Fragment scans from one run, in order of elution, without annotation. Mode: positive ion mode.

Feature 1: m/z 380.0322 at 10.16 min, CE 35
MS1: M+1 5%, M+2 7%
311.978 100

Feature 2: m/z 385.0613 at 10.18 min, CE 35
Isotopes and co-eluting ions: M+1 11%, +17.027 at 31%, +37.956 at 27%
128.980 16
139.049 6
146.999 7
157.066 6
174.976 34
192.917 100
349.275 1
367.064 6

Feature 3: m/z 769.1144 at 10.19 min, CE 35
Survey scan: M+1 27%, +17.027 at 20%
584.449 100
589.091 19
725.089 39

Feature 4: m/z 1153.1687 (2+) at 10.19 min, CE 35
1091.794 50
1095.599 100

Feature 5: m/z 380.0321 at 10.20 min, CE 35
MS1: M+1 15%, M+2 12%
311.916 100

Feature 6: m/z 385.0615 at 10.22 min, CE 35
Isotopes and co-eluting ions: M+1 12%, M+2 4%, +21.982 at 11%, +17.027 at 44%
129.098 22
139.096 13
146.992 15
156.973 7
174.909 55
193.040 100
340.912 3
343.988 5
366.295 4
367.137 7

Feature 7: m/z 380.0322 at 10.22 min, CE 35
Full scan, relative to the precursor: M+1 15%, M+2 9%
311.941 100

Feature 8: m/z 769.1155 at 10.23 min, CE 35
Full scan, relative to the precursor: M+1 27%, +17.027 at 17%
455.975 100
559.011 34
681.618 81
751.213 100

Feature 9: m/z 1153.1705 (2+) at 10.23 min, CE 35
1022.922 37
1136.129 100

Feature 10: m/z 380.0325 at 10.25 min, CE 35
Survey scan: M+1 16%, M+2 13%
311.915 100

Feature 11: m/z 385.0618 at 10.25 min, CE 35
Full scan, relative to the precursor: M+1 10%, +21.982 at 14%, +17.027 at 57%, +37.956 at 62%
139.148 18
147.099 19
156.966 8
174.998 61
192.912 100
221.187 6
295.062 6
349.070 9
367.104 35
373.227 7

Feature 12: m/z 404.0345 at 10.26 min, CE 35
234.162 7
272.316 9
308.033 100
359.714 13
372.233 7
376.418 43
385.819 57

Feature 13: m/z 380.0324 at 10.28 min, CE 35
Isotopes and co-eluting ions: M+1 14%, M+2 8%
311.981 100

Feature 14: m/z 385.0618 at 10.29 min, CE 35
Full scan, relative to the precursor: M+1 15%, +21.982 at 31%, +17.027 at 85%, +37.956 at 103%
129.017 20
139.037 7
146.842 10
175.081 24
193.019 100
223.265 6
294.938 9
341.170 4
349.089 18
367.200 24

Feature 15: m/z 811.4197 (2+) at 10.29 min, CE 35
666.283 13
680.277 53
681.057 11
723.209 10
736.474 21
737.145 100
788.529 19
1164.678 9
1165.564 17
1222.557 7

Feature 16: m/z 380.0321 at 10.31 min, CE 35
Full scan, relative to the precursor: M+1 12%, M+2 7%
311.930 100

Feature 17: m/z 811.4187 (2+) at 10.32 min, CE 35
666.222 8
679.832 8
680.581 46
722.790 10
736.904 100
788.239 10
794.058 7
1066.480 6
1165.564 15
1222.372 10

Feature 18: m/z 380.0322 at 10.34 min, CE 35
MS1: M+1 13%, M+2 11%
311.983 100

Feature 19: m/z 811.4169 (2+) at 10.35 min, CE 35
666.559 6
679.799 8
680.493 38
723.004 12
736.922 100
788.518 17
793.663 10
1066.508 7
1164.542 8
1165.469 13

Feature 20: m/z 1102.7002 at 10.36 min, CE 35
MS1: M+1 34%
485.265 13
486.291 16
647.291 17
648.335 19
665.222 62
666.293 100
892.479 8
893.477 8
1044.407 36
1084.498 42

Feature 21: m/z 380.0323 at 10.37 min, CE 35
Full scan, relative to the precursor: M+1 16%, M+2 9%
311.935 100

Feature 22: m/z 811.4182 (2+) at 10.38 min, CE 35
666.206 14
680.228 54
680.916 14
722.845 15
736.745 100
737.482 33
788.280 16
793.607 11
1164.470 10
1165.512 17

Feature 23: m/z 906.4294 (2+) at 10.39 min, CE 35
737.320 41
858.063 100
862.739 16

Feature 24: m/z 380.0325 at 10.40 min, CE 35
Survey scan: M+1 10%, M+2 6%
311.989 100

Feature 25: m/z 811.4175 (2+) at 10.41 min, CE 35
666.560 13
679.908 11
680.542 45
722.974 17
736.789 100
737.493 37
788.538 25
793.647 14
1164.642 11
1165.535 16

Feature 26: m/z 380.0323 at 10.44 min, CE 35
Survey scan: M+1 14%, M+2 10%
311.934 100

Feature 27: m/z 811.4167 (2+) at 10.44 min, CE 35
666.188 11
680.270 56
681.050 11
722.797 12
736.397 24
737.181 100
788.367 22
1164.615 10
1165.568 15
1222.492 9

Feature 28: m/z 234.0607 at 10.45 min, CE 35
169.221 8
170.097 8
188.149 13
189.202 7
190.109 13
191.894 17
193.101 53
206.137 27
216.212 100
225.168 31

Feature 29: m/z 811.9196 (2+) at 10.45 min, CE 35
667.031 17
680.289 45
681.096 47
723.547 18
736.880 79
737.545 100
788.995 33
794.466 11
1165.520 13
1166.561 20

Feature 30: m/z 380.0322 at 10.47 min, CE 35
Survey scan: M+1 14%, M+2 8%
311.960 100

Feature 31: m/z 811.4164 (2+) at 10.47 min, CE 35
666.233 14
679.786 8
680.477 42
723.006 12
736.328 10
736.986 100
788.509 21
1164.528 8
1165.458 15
1222.630 7

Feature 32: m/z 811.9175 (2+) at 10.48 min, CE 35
667.056 11
680.594 57
681.374 9
723.374 9
736.655 38
737.496 100
789.065 21
794.144 11
1165.568 10
1166.532 17

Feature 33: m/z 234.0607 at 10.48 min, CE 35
177.050 21
188.054 51
190.041 61
193.029 57
197.941 26
206.086 40
210.969 28
216.144 100
217.168 15
224.954 71

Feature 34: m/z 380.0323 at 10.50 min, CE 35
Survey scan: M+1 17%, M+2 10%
311.926 100

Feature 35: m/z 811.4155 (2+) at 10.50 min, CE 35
666.431 15
679.755 12
680.497 53
722.968 20
736.413 23
737.051 100
788.566 25
793.669 9
1165.533 20
1222.540 9

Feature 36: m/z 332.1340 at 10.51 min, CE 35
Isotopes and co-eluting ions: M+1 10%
108.131 3
136.026 2
152.062 7
170.140 8
314.179 100

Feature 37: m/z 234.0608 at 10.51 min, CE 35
176.045 13
188.157 31
189.918 34
191.956 17
193.038 54
198.201 26
203.773 10
216.026 100
217.073 13
225.150 54

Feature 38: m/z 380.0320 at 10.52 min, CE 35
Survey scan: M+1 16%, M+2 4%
311.975 100

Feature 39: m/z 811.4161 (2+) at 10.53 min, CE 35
666.397 15
680.411 66
722.782 15
736.766 100
737.502 38
788.479 25
793.710 10
1164.650 8
1165.565 18
1166.542 9

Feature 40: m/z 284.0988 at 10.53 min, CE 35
152.035 100

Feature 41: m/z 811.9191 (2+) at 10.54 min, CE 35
667.018 13
680.182 27
680.925 46
723.617 11
736.642 34
737.342 100
737.952 24
789.056 25
1165.534 12
1166.551 14

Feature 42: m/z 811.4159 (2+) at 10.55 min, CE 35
666.242 13
680.258 50
680.985 15
722.837 11
736.745 100
737.469 35
788.348 18
1164.641 9
1165.583 17
1222.612 10

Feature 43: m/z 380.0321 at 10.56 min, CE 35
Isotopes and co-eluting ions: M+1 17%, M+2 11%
311.982 100

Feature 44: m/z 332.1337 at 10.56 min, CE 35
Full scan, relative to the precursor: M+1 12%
136.064 2
152.153 7
170.124 7
314.102 100

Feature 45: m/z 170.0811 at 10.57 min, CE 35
152.106 100

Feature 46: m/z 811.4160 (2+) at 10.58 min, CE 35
666.399 13
680.310 56
681.051 13
722.884 14
736.752 100
737.467 36
788.459 25
1066.427 10
1165.470 18
1222.530 10

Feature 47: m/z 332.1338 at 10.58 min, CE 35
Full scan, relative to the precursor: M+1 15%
108.094 3
152.048 6
170.106 8
314.181 100

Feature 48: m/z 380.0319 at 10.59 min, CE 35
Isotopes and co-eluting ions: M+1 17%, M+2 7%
311.932 100

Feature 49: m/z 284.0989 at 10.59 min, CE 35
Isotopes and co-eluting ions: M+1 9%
152.065 100

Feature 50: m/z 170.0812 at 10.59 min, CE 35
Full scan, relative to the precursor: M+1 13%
152.086 100

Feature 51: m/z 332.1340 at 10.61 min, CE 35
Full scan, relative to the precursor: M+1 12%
108.148 3
136.122 2
152.156 7
170.066 8
314.139 100

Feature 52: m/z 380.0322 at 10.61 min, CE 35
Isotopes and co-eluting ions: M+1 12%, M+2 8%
311.973 100

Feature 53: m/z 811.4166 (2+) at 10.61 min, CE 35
666.322 14
680.275 39
680.876 11
723.164 9
736.901 100
788.342 13
788.982 7
793.681 6
1164.478 6
1165.505 13

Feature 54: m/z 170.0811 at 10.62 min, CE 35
152.065 100

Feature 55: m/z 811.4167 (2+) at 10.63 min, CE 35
666.465 10
680.378 47
722.991 11
736.966 100
788.519 17
794.186 5
1066.485 8
1164.538 8
1165.502 15
1222.606 6

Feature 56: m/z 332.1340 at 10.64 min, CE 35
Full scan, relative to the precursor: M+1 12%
108.102 3
136.092 2
152.076 7
170.099 8
314.212 100

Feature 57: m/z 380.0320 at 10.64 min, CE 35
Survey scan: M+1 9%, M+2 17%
311.920 100

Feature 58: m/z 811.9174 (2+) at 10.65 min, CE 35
666.903 12
680.135 21
680.924 45
723.221 14
736.719 42
737.490 100
788.948 21
794.198 12
1165.687 13
1166.569 12

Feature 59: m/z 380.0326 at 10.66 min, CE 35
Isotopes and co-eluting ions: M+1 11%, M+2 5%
311.923 100

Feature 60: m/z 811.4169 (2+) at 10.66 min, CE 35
666.481 12
679.897 14
680.591 49
722.896 16
736.772 100
737.448 33
788.499 22
793.610 11
1066.447 10
1165.514 18

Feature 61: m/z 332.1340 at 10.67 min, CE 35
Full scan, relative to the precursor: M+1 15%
108.136 2
136.035 1
152.137 6
170.080 8
314.152 100

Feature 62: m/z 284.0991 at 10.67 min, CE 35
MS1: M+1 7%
152.089 100

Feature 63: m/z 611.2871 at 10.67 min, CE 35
195.161 10
196.128 9
397.210 29
398.233 54
399.268 61
438.231 12
448.224 13
449.237 58
450.234 100
579.388 33

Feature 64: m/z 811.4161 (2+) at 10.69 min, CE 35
666.219 8
679.779 8
680.494 38
722.969 11
736.960 100
788.480 19
793.673 6
1066.491 6
1164.652 7
1165.583 13

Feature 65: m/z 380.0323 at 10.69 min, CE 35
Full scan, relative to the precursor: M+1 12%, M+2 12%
311.953 100

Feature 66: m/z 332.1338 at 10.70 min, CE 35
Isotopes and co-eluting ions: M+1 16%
136.054 2
152.080 7
170.154 9
314.147 100

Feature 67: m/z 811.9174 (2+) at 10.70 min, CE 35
666.970 12
680.312 36
680.984 53
723.477 15
736.934 72
737.549 100
788.960 24
794.147 17
1165.484 14
1166.485 19

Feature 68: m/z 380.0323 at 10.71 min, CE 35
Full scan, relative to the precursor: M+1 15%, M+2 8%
311.955 100

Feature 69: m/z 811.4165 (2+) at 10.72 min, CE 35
666.252 12
680.247 42
681.054 11
722.719 11
736.949 100
788.370 15
793.697 7
1164.599 6
1165.503 14
1222.570 7

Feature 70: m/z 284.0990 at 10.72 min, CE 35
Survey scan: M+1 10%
152.088 100

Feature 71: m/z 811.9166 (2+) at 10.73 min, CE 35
666.827 11
680.250 33
681.027 48
723.571 20
736.720 48
737.526 100
788.977 32
794.102 11
1165.535 13
1166.527 15

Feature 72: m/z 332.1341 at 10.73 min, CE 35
136.170 2
152.068 7
170.138 8
314.172 100

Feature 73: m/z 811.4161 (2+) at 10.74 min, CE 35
666.316 12
680.423 74
722.800 10
736.794 100
737.495 37
788.372 19
1066.565 9
1164.576 9
1165.538 20
1222.493 10

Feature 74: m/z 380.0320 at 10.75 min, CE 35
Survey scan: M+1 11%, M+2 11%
311.928 100

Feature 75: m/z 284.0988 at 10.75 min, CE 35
152.064 100

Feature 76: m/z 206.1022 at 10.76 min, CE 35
102.115 8
160.084 11
161.093 9
164.977 4
170.130 4
174.127 10
175.996 11
183.117 25
188.075 100
197.048 31

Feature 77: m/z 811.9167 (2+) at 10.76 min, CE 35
666.643 11
680.208 21
680.931 36
723.502 12
736.685 34
737.537 100
788.815 18
794.187 9
1165.560 12
1166.557 12

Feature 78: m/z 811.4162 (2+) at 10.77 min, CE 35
666.146 14
680.262 58
680.948 17
723.084 16
736.777 100
737.474 36
788.349 20
1164.558 9
1165.531 18
1222.562 10

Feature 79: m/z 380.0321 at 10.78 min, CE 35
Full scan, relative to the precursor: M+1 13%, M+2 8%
311.944 100

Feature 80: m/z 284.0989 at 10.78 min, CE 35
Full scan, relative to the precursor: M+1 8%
152.064 100

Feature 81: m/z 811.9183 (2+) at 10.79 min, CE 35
667.049 14
680.696 50
723.337 12
736.662 34
737.357 100
738.035 20
788.798 21
794.160 16
1165.496 13
1166.466 13

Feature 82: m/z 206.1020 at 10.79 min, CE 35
102.086 7
160.170 13
161.184 9
165.087 6
170.112 5
174.122 15
176.104 10
183.006 33
188.121 100
197.060 35

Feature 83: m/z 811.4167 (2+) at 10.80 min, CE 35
666.424 14
680.224 47
680.954 15
722.794 16
736.723 100
737.470 29
788.463 23
793.579 12
1165.538 17
1222.557 8

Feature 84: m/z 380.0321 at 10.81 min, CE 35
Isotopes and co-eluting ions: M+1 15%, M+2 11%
311.941 100

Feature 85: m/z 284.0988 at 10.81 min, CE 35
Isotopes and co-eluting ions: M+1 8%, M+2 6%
152.091 100

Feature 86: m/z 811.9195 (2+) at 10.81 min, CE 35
666.691 13
680.243 29
680.980 41
723.505 15
736.823 46
737.503 100
788.856 22
1165.572 13
1166.531 16
1223.552 9

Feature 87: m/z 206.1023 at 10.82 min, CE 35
160.041 9
161.073 8
164.901 7
170.056 5
173.969 12
176.194 13
178.201 3
183.044 35
188.129 100
197.112 37

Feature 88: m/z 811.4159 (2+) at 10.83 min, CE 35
666.305 15
680.183 47
680.863 16
722.805 17
736.746 100
737.454 35
788.331 16
1164.506 10
1165.554 18
1222.500 9

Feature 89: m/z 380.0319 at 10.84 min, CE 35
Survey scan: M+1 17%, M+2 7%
311.985 100

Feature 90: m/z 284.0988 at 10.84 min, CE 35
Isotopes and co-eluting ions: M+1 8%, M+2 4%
152.066 100

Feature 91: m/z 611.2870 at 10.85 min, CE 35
195.113 10
367.291 11
397.216 31
398.220 59
399.302 86
437.238 9
448.252 17
449.210 59
450.236 100
579.168 42

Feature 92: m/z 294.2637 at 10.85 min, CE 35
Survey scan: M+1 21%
173.120 3
249.069 100

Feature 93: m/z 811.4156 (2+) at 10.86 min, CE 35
666.292 11
680.251 42
680.963 11
722.791 7
736.940 100
788.308 9
789.045 8
793.500 7
1165.501 13
1222.338 9

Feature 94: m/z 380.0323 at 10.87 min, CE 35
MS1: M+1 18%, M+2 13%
311.895 100

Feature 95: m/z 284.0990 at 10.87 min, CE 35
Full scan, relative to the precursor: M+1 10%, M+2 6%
152.065 100

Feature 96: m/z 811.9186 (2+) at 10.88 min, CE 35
666.788 15
680.139 16
680.972 42
723.266 17
737.138 100
737.932 17
789.028 17
1165.685 9
1166.568 12
1223.555 6

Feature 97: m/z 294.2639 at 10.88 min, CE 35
173.125 4
249.107 100

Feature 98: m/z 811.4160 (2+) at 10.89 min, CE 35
666.210 10
680.207 48
681.010 15
722.730 15
736.422 32
737.095 100
788.474 21
1066.542 9
1164.764 12
1165.604 18

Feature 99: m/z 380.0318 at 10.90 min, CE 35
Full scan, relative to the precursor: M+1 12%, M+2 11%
311.932 100

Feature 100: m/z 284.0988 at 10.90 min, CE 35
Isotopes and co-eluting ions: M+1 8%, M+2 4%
152.065 100

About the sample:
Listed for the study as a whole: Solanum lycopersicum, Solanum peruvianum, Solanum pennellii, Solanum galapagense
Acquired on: LTQ-FT (Thermo Fisher Scientific)
This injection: cultivar: LA1408; organism: Solanum galapagense; tissue: fruit
Title: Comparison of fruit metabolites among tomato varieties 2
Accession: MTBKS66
